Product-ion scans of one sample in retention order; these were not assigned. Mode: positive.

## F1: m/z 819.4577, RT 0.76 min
178.1027 / 100; 501.2556 / 29; 179.1062 / 12; 819.4581 / 11; 502.2598 / 10; 319.1906 / 5; 326.1285 / 5; 390.2314 / 4; 291.1950 / 4; 386.1888 / 3

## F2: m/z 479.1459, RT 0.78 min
100.0830 / 100; 466.1031 / 20; 341.2343 / 19; 168.0809 / 18; 185.1094 / 15; 321.2071 / 12; 461.1553 / 11; 136.0504 / 9; 214.0367 / 8; 468.0987 / 8; 323.2233 / 7; 461.6572 / 7; 462.1572 / 7; 101.0862 / 7

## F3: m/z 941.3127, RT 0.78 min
100.0829 / 100; 938.3145 / 34; 939.3110 / 30; 901.3353 / 27; 937.3120 / 24; 902.3376 / 21; 101.0862 / 12; 900.3396 / 11; 903.3354 / 9; 899.3368 / 8; 941.3109 / 4

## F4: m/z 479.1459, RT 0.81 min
100.0828 / 100; 321.2083 / 30; 168.0807 / 28; 185.1089 / 26; 341.2346 / 20; 466.1003 / 19; 461.1563 / 15; 136.0514 / 15; 196.0243 / 8; 323.2221 / 8; 461.6576 / 7; 468.1018 / 7; 322.2103 / 6; 101.0859 / 6

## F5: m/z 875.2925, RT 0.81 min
100.0830 / 100; 839.3151 / 47; 840.3171 / 23; 841.3138 / 21; 875.2897 / 18; 842.3182 / 8; 767.2564 / 7; 101.0852 / 6; 267.1927 / 4; 769.2592 / 4; 214.0367 / 3; 768.2605 / 3; 196.0241 / 3

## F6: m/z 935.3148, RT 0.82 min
100.0829 / 100; 935.3143 / 36; 899.3375 / 33; 900.3405 / 16; 901.3359 / 15; 101.0862 / 7; 902.3373 / 6

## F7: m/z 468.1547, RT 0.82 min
100.0829 / 100; 214.0361 / 64; 196.0240 / 53; 107.0575 / 23; 171.9854 / 20; 367.0337 / 18; 101.0864 / 8; 385.0447 / 8; 143.0380 / 7; 215.0386 / 6; 197.0273 / 6; 312.9838 / 5; 356.1321 / 5; 140.0825 / 5

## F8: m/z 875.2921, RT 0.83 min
100.0829 / 100; 839.3170 / 52; 841.3148 / 24; 840.3187 / 19; 875.2913 / 15; 767.2598 / 9; 101.0863 / 8; 842.3182 / 7; 267.1927 / 6; 196.0244 / 5; 214.0369 / 5; 85.0574 / 4; 769.2571 / 4

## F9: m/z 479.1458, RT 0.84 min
100.0827 / 100; 321.2070 / 35; 185.1099 / 22; 168.0808 / 21; 466.0995 / 15; 214.0361 / 15; 196.0237 / 14; 468.0995 / 10; 136.0505 / 10; 461.1538 / 10; 114.1001 / 9; 322.2096 / 8; 477.3623 / 8; 101.0856 / 6

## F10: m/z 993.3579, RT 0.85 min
100.0831 / 100; 993.3596 / 23; 939.3727 / 17; 975.3508 / 16; 977.3441 / 16; 957.3798 / 12; 940.3735 / 10; 941.3668 / 10; 976.3514 / 9; 978.3441 / 6; 959.3781 / 5; 194.0089 / 5; 214.0384 / 4; 649.1215 / 4

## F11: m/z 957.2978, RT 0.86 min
957.2961 / 100; 861.2976 / 52; 921.3245 / 28; 863.2948 / 24; 144.0790 / 24; 862.3013 / 19; 897.2758 / 18; 595.0931 / 16; 954.3135 / 16; 100.0828 / 15; 899.2740 / 14; 955.2995 / 13; 923.3163 / 12; 864.3065 / 11

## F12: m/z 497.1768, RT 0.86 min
100.0831 / 100; 194.0447 / 45; 196.0241 / 33; 214.0365 / 29; 314.2314 / 23; 407.0655 / 19; 495.2752 / 17; 180.0275 / 17; 194.0079 / 17; 107.0574 / 14; 236.0575 / 13; 101.0868 / 10; 315.2351 / 10; 313.2266 / 8

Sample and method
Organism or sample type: Moorena bouillonii
Mass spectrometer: impact HD
Extract: dichloromethane-methanol (2:1)
Latitude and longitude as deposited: 13.44 N, 144.63 E
Shrimp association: shrimp
Setting: Guam
Material: cyanobacterial biomass
Dataset: Moorena bouillonii extracts
